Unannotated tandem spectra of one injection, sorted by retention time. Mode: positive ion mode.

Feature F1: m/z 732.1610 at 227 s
<peaks>
"390.0421","100";
"552.0941","52";
"732.1641","51";
"391.0459","27";
"553.1000","16";
"408.0583","16";
"714.1475","15";
"348.0861","15";
"392.0447","8";
"374.0692","7";
"409.0563","7";
"554.0920","7";
"672.1337","7";
"622.0258","6";
"715.1508","6";
"534.0773","6";
"211.1306","5";
"229.1189","4"
</peaks>

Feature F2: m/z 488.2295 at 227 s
<peaks>
"183.1028","100";
"182.0952","12";
"184.1064","10";
"110.0925","7";
"199.0927","5";
"200.1015","5";
"187.1137","4";
"112.1145","4";
"163.1084","4";
"122.0639","4";
"439.2969","3";
"287.0593","3";
"98.0967","3";
"213.1225","3";
"263.1054","3";
"322.1106","3";
"226.1761","3";
"121.0632","3"
</peaks>

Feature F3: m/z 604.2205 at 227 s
<peaks>
"211.1333","100";
"212.1357","20";
"210.1273","15";
"478.2685","8";
"197.1191","8";
"137.0468","7";
"243.1206","6";
"173.1255","5";
"91.0534","5";
"504.2389","5";
"240.1317","5";
"225.0964","5";
"390.1555","5";
"600.6558","5";
"281.1537","5";
"140.0647","5";
"260.0851","5";
"325.0932","5"
</peaks>

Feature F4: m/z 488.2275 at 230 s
<peaks>
"183.1022","100";
"184.1060","11";
"182.0959","10"
</peaks>

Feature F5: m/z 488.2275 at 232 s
<peaks>
"183.1025","100";
"184.1058","12";
"182.0951","12";
"199.0984","4"
</peaks>

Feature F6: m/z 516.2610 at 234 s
<peaks>
"227.1294","100";
"516.2593","46";
"213.1131","40";
"197.1180","28";
"226.1205","15";
"228.1321","14";
"513.2638","11";
"198.1220","10";
"173.1319","8";
"212.1242","8";
"501.2367","7";
"212.1054","7";
"134.0913","6";
"367.2002","6";
"229.1647","5";
"131.0955","5";
"240.1325","5";
"496.2391","5"
</peaks>

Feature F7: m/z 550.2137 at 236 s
<peaks>
"197.1173","100";
"263.0579","72";
"198.1225","13";
"264.0623","13";
"196.1128","11";
"548.3502","5";
"183.1038","5";
"245.0492","5";
"262.0541","5";
"120.0791","4";
"156.0797","4";
"182.0995","4";
"199.1230","4";
"211.1378","4";
"513.7909","3";
"411.8716","3";
"265.0551","3";
"147.1126","3"
</peaks>

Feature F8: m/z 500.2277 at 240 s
<peaks>
"197.1178","100";
"198.1213","13";
"196.1105","11";
"213.1110","3"
</peaks>

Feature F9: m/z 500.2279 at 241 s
<peaks>
"197.1181","100";
"198.1215","13";
"196.1110","10";
"213.1135","2"
</peaks>

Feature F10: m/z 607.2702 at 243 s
<peaks>
"211.1345","100";
"210.1264","15";
"212.1361","11";
"361.0753","10";
"505.1277","5";
"362.0825","5";
"183.1024","4";
"197.1142","4";
"514.1216","4";
"375.0644","3";
"348.0809","3";
"514.6199","3";
"354.1900","3";
"277.2116","3";
"398.2075","3";
"96.0910","3";
"259.1024","3";
"570.2719","3"
</peaks>

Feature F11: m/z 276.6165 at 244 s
<peaks>
"183.1025","100";
"197.1186","30";
"184.1052","18";
"182.0966","12";
"272.1423","5";
"200.1041","5";
"198.1221","4";
"196.1107","4";
"169.0883","4";
"181.0865","3";
"119.0717","3";
"168.0763","2";
"135.0654","2";
"171.1013","2"
</peaks>

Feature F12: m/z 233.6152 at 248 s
<peaks>
"183.1015","100";
"166.0749","33";
"182.0945","32";
"198.0676","10";
"167.0828","10";
"168.0778","9";
"181.0866","9";
"197.1201","8";
"199.0725","8";
"165.0714","7";
"172.0444","7";
"159.0664","7";
"153.0633","6";
"128.0542","6";
"211.1255","6";
"174.0499","5";
"116.0613","5";
"170.1050","5"
</peaks>

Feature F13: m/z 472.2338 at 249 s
<peaks>
"183.1024","100";
"184.1057","13";
"182.0961","11"
</peaks>

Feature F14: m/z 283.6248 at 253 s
<peaks>
"197.1179","100";
"198.1219","17";
"211.1336","17";
"196.1112","12";
"212.1401","8";
"214.1216","4";
"119.0717","4";
"183.1036","3";
"210.1273","3";
"121.0542","2";
"158.0947","2";
"185.1178","2"
</peaks>

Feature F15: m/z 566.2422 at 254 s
<peaks>
"211.1334","100";
"212.1370","16";
"210.1276","11";
"197.1180","4";
"440.2797","2"
</peaks>

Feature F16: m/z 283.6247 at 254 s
<peaks>
"197.1177","100";
"196.1117","16";
"198.1217","15";
"211.1340","14";
"212.1404","9";
"183.1035","5";
"158.0958","3";
"214.1212","2";
"210.1255","2";
"182.0949","2";
"199.1272","2"
</peaks>

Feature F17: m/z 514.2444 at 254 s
<peaks>
"211.1333","100";
"210.1270","13";
"212.1375","13";
"197.1183","10";
"196.1117","3";
"514.2437","2";
"198.1225","2"
</peaks>

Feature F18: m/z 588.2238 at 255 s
<peaks>
"211.1328","100";
"197.1181","54";
"212.1354","19";
"210.1249","15";
"196.1126","13";
"462.2636","10";
"506.2447","9";
"183.1003","7";
"505.2458","5";
"195.1041","5";
"481.2456","4";
"508.2364","3";
"213.1502","3";
"198.1177","3";
"392.2035","3";
"586.3170","3";
"524.3157","3";
"501.3176","3"
</peaks>

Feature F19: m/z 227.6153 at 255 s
<peaks>
"183.1019","100";
"166.0739","23";
"184.1073","21";
"182.0946","14";
"199.0727","11";
"172.0385","9";
"105.0712","7";
"180.0812","7";
"181.0896","7";
"129.0706","6";
"174.0509","6";
"79.0485","6";
"92.0560","6";
"166.0958","5";
"190.9838","5";
"146.0561","5";
"173.0450","5";
"95.0505","4"
</peaks>

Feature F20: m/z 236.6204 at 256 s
<peaks>
"183.1021","100";
"184.1068","17";
"182.0951","15";
"166.0747","15";
"199.0739","10";
"181.0876","9";
"172.0403","8";
"144.0433","7";
"167.0803","7";
"92.0556","5";
"168.0776","4";
"146.0592","4";
"165.0721","3";
"173.0404","3";
"116.0500","2"
</peaks>

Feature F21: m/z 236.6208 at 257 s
<peaks>
"183.1025","100";
"165.0719","23";
"182.0965","19";
"184.1053","18";
"144.0428","18";
"199.0772","10";
"181.0836","10";
"166.0744","7";
"185.1086","6";
"131.0018","6";
"172.0404","6";
"174.0022","5";
"147.0630","5";
"129.0391","5";
"133.0915","5";
"133.0547","5";
"159.0723","5";
"115.0526","5"
</peaks>

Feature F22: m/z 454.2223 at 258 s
<peaks>
"452.3082","100";
"110.0721","61";
"406.3068","42";
"156.0784","28";
"183.1038","20";
"407.3064","16";
"177.0599","10";
"379.1884","10";
"287.2010","10";
"452.2227","9";
"408.3285","9";
"317.1567","8";
"309.1477","8";
"197.1180","8";
"185.1413","8";
"338.2560","8";
"203.1398","8";
"145.1079","7"
</peaks>

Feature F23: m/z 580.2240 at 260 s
<peaks>
"211.1337","100";
"500.2618","15";
"210.1278","12";
"212.1380","11";
"501.2661","4"
</peaks>

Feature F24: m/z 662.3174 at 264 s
<peaks>
"211.1338","100";
"212.1371","16";
"211.1004","10";
"210.1281","7";
"120.0806","5";
"240.1367","4";
"659.2999","4";
"550.2780","4";
"538.2090","3";
"205.0935","3";
"278.1004","3";
"392.0406","3";
"495.2534","3";
"508.0463","3";
"283.1070","3";
"409.6708","3";
"129.0988","3";
"250.1597","3"
</peaks>

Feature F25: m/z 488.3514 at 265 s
<peaks>
"197.1184","100";
"406.3770","29";
"198.1203","20";
"318.2780","17";
"389.3524","11";
"407.3816","7";
"183.1032","6";
"199.1231","5";
"319.2770","4";
"486.3158","4";
"196.1119","4";
"335.3018","4";
"161.1354","3";
"182.0945","3";
"320.2929","3";
"181.0853","2";
"390.3599","2";
"173.1322","2"
</peaks>

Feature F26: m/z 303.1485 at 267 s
<peaks>
"197.1184","100";
"211.1340","51";
"212.1390","21";
"196.1111","20";
"198.1220","17";
"210.1257","5";
"286.1563","5";
"183.1026","4";
"119.0736","4";
"230.1536","4";
"158.0956","3";
"174.0918","2";
"199.1245","2";
"120.0785","2";
"195.1034","2"
</peaks>

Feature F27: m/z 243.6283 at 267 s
<peaks>
"183.1025","100";
"197.1176","40";
"182.0952","20";
"184.1049","14";
"198.1213","7";
"181.0865","5";
"196.1113","5";
"166.0737","4";
"169.0865","3";
"163.0627","3";
"155.0820","2";
"199.1257","2";
"146.0595","2";
"147.0463","2";
"162.0545","2"
</peaks>

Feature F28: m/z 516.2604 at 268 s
<peaks>
"211.1333","100";
"227.1273","32";
"197.1182","29";
"212.1364","18";
"210.1283","17";
"196.1092","9";
"228.1327","4";
"211.0956","4";
"213.1375","4";
"516.2651","4";
"310.1791","3";
"131.0867","3";
"175.1476","3";
"448.3420","3";
"226.1284","3";
"162.0422","3";
"198.1127","2";
"187.1454","2"
</peaks>

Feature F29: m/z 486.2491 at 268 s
<peaks>
"197.1179","100";
"198.1213","14";
"196.1118","13"
</peaks>

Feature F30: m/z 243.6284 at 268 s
<peaks>
"183.1020","100";
"197.1181","39";
"182.0957","23";
"184.1068","9";
"198.1254","6";
"196.1140","5";
"181.0878","4";
"147.0454","4";
"169.0881","4";
"146.0617","3";
"155.0812","3";
"168.0782","3";
"103.0561","3";
"130.0684","3";
"163.0640","3";
"118.0659","2";
"200.0704","2";
"81.0711","2"
</peaks>

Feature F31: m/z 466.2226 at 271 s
<peaks>
"197.1180","100";
"183.1015","27";
"198.1232","12";
"196.1125","12";
"182.0956","4";
"184.1023","4";
"466.2215","4";
"255.1196","2"
</peaks>

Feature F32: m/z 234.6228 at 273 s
<peaks>
"183.1029","100";
"197.1160","78";
"181.0844","29";
"182.0945","29";
"172.0383","18";
"196.1086","17";
"144.0423","16";
"200.1047","14";
"116.0492","13";
"134.0608","12";
"198.1200","12";
"184.1070","10";
"92.0528","8";
"162.0538","6";
"168.0911","6";
"165.0695","5";
"118.0743","5";
"144.0827","5"
</peaks>

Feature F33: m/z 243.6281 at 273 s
<peaks>
"197.1178","100";
"183.1022","88";
"172.0394","25";
"182.0955","24";
"198.1213","16";
"196.1115","16";
"184.1063","13";
"144.0443","11";
"200.1047","9";
"99.0634","8";
"181.0855","8";
"116.0504","7";
"91.0484","5";
"166.0753","3";
"180.0805","3";
"92.0534","3";
"163.0620","3";
"134.0595","2"
</peaks>

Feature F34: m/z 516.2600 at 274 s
<peaks>
"211.1334","100";
"197.1165","51";
"212.1380","20";
"210.1308","17";
"272.1285","14";
"514.3207","12";
"227.0915","11";
"183.1045","8";
"198.1189","8";
"273.1321","7";
"161.1348","7";
"513.3150","6";
"209.1314","6";
"201.1274","5";
"121.1022","5";
"353.2370","5";
"237.1508","5";
"197.1468","5"
</peaks>

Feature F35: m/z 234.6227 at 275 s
<peaks>
"183.1030","100";
"197.1168","74";
"182.0965","30";
"172.0396","17";
"155.0848","16";
"144.0439","16";
"196.1112","15";
"181.0863","13";
"92.0530","11";
"184.1023","10";
"91.0443","10";
"99.0612","7";
"198.1185","7";
"163.0565","5";
"145.0512","5";
"166.0815","5";
"190.0471","5";
"199.1044","5"
</peaks>

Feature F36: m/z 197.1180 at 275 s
<peaks>
"197.1178","100";
"155.0838","76";
"182.0944","57";
"181.0879","33";
"154.0771","23";
"195.1028","16";
"166.0742","16";
"183.0971","15";
"180.0812","7";
"167.0819","7";
"156.0889","7";
"153.0688","6";
"165.0695","5";
"142.0752","5";
"90.8977","4";
"135.0087","4";
"166.1100","3";
"139.0528","3"
</peaks>

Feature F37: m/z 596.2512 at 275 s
<peaks>
"211.1335","100";
"212.1382","16";
"197.1174","14";
"210.1268","14";
"498.2810","10";
"484.2708","9";
"442.2579","8";
"499.2836","5";
"486.2768","5";
"485.2787","4";
"356.1172","4";
"241.1038","3";
"483.2629","3";
"196.1125","3";
"594.3443","3";
"122.0293","2";
"410.1637","2";
"408.0514","2"
</peaks>

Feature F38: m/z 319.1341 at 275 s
<peaks>
"211.1334","100";
"197.1185","52";
"196.1100","17";
"212.1386","15";
"198.1222","13";
"286.1698","6";
"167.0219","5";
"229.1101","5";
"230.1529","4";
"183.1056","4";
"153.0714","3";
"213.1406","3";
"215.0803","3";
"129.0643","3";
"174.1378","3";
"210.1449","3";
"136.9702","3";
"169.0997","3"
</peaks>

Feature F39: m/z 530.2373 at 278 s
<peaks>
"241.1078","100";
"272.1260","53";
"199.0952","13";
"190.0474","13";
"242.1111","11";
"225.1135","11";
"240.1006","10";
"273.1310","9";
"197.1195","8";
"195.0990","5";
"146.0584","5";
"344.1502","4";
"156.0746","4";
"211.1329","3";
"162.0535","3";
"191.0533","3";
"528.2931","3";
"120.0811","3"
</peaks>

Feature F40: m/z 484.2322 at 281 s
<peaks>
"197.1175","100";
"198.1214","15";
"196.1112","13";
"183.1043","3";
"331.1531","2"
</peaks>

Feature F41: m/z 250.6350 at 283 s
<peaks>
"197.1173","100";
"196.1116","15";
"198.1206","14";
"211.1341","10";
"212.1401","5";
"163.0639","4";
"182.0938","3";
"195.1028","3";
"98.0543","2"
</peaks>

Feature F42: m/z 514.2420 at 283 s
<peaks>
"225.1118","100";
"183.1017","33";
"226.1151","15";
"224.1055","10";
"184.0869","8";
"211.1325","7";
"182.0950","4"
</peaks>

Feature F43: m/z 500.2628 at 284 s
<peaks>
"211.1329","100";
"211.0968","52";
"197.1175","50";
"212.1364","16";
"500.2631","16";
"210.1268","14";
"212.1001","8";
"196.1110","7";
"198.1211","6";
"210.0908","4";
"183.1020","3";
"184.0856","2"
</peaks>

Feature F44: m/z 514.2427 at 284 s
<peaks>
"225.1124","100";
"183.1018","31";
"226.1156","15";
"224.1050","12";
"184.0857","7";
"182.0952","5";
"211.1337","4"
</peaks>

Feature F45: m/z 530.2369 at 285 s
<peaks>
"225.1119","100";
"183.1025","37";
"197.1173","36";
"241.1071","31";
"224.1068","17";
"184.0852","15";
"226.1154","13";
"211.0951","13";
"184.1053","12";
"182.0956","9";
"211.1320","5";
"242.1145","4";
"212.0980","4";
"240.1006","4";
"196.1126","3";
"443.2881","3";
"199.0802","3";
"237.1599","2"
</peaks>

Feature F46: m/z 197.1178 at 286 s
<peaks>
"197.1179","100";
"155.0831","65";
"182.0936","61";
"181.0861","24";
"154.0768","15";
"183.0966","10";
"166.0772","10";
"156.0875","9";
"153.0681","7";
"195.1023","7";
"168.0899","6";
"180.0798","5";
"152.0583","2";
"116.0589","2";
"167.0825","2";
"139.0520","2";
"169.0973","2";
"129.0660","2"
</peaks>

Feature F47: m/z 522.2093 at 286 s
<peaks>
"522.2062","100";
"197.1162","36";
"235.1307","20";
"211.1290","17";
"173.1303","17";
"183.1021","17";
"486.3744","16";
"219.1411","13";
"211.1082","13";
"485.3781","13";
"147.1102","12";
"198.1181","12";
"321.2517","12";
"157.1052","11";
"504.2630","11";
"129.1021","10";
"200.1529","10";
"182.0927","10"
</peaks>

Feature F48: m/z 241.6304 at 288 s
<peaks>
"197.1169","100";
"183.1006","30";
"98.0536","17";
"198.1220","12";
"182.0932","10";
"196.1100","10";
"128.0510","9";
"211.1293","9";
"167.0798","7";
"212.1424","7";
"172.0388","7";
"195.1011","6";
"116.0522","6";
"181.0849","5";
"91.0487","5";
"153.0720","4";
"156.0894","4";
"144.0451","4"
</peaks>

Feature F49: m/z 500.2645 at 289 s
<peaks>
"211.1337","100";
"197.1179","27";
"212.1368","24";
"210.1271","17";
"500.2637","12";
"196.1115","8";
"198.1214","4"
</peaks>

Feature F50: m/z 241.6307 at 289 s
<peaks>
"197.1184","100";
"98.0556","27";
"166.0769","20";
"211.1339","17";
"196.1095","15";
"212.1399","10";
"144.0459","8";
"106.0693","7";
"183.1017","7";
"134.0579","7";
"198.1239","6";
"116.0478","5";
"163.0586","5";
"194.0921","5";
"214.1213","5";
"109.0643","5";
"162.0587","5";
"105.0672","5"
</peaks>

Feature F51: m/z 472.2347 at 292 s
<peaks>
"183.1028","100";
"184.0885","17";
"175.1500","12";
"145.0984","7";
"199.0975","7";
"161.1309","7";
"121.0986","6";
"189.1589","6";
"147.1152","6";
"157.1003","5";
"140.0670","5";
"367.1561","5";
"133.1033","4";
"187.1543","4";
"217.1604","4";
"211.1482","4";
"201.1651","4";
"197.1203","4"
</peaks>

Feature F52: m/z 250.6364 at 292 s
<peaks>
"197.1180","100";
"198.1216","13";
"211.1330","11";
"196.1117","10";
"98.0566","9";
"106.0712","4";
"212.1363","3";
"195.1019","3";
"146.0614","3";
"163.0645","2";
"182.0971","2";
"183.0996","2"
</peaks>

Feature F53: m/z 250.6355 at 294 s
<peaks>
"197.1168","100";
"196.1128","20";
"182.0934","14";
"183.1013","8";
"212.1359","8";
"198.1204","8";
"129.0639","6";
"100.9550","6";
"147.0678","6";
"197.0633","6";
"237.0005","5";
"174.0945","5";
"210.1314","5";
"207.0816","5";
"173.0381","5";
"177.0620","5";
"151.0794","5";
"225.1116","5"
</peaks>

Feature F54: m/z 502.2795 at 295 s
<peaks>
"197.1179","100";
"211.1338","98";
"502.2805","50";
"211.0979","31";
"212.1372","20";
"196.1110","16";
"198.1201","11";
"210.1286","10";
"212.0996","7";
"487.2567","4";
"183.1021","3";
"210.0932","3";
"184.0888","3";
"179.0919","2"
</peaks>

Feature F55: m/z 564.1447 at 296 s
<peaks>
"564.1454","100";
"505.1313","62";
"506.1349","18";
"562.1536","7";
"446.1224","5";
"507.1346","5";
"197.1129","3";
"503.1339","3";
"562.2917","3";
"211.1133","2";
"163.1134","2";
"160.1189","2";
"561.3567","2";
"185.1326","2";
"123.1155","2";
"171.0031","2";
"374.1610","2";
"504.1369","2"
</peaks>

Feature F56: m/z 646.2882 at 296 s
<peaks>
"197.1179","100";
"470.2518","24";
"198.1221","21";
"211.1365","12";
"196.1144","10";
"471.2588","6";
"183.1042","6";
"120.0803","5";
"213.1073","4";
"585.3040","4";
"625.3455","4";
"244.1639","4";
"644.3522","4";
"466.2989","4";
"225.1141","4";
"267.1034","4";
"153.0639","4";
"480.7909","4"
</peaks>

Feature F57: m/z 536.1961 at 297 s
<peaks>
"263.0588","100";
"197.1183","21";
"264.0613","11";
"262.0525","9";
"183.1023","6";
"198.1206","5";
"265.0604","4";
"181.0870","2"
</peaks>

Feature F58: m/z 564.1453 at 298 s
<peaks>
"564.1461","100";
"505.1296","38";
"506.1334","19";
"225.1119","10";
"503.1392","7";
"211.1377","7";
"446.1121","6";
"562.1517","4";
"93.0707","4";
"504.1393","4";
"320.2531","4";
"508.1426","3";
"511.6988","3";
"355.2583","3";
"195.1042","3";
"119.0831","3";
"447.1144","3";
"349.1410","3"
</peaks>

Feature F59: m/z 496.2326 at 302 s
<peaks>
"211.1337","100";
"210.1272","37";
"197.1176","23";
"196.1116","10";
"212.1367","4"
</peaks>

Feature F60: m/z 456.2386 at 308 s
<peaks>
"183.1024","100";
"184.1059","14";
"182.0959","11"
</peaks>

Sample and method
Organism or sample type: Mus musculus
Mass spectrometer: impact
Study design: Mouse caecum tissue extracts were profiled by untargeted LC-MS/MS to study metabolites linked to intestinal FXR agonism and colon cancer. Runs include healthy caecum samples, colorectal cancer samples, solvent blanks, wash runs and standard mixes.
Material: caecum tissue
Method: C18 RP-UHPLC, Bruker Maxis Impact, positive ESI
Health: healthy
Extract: methanol-water (1:1)
Study: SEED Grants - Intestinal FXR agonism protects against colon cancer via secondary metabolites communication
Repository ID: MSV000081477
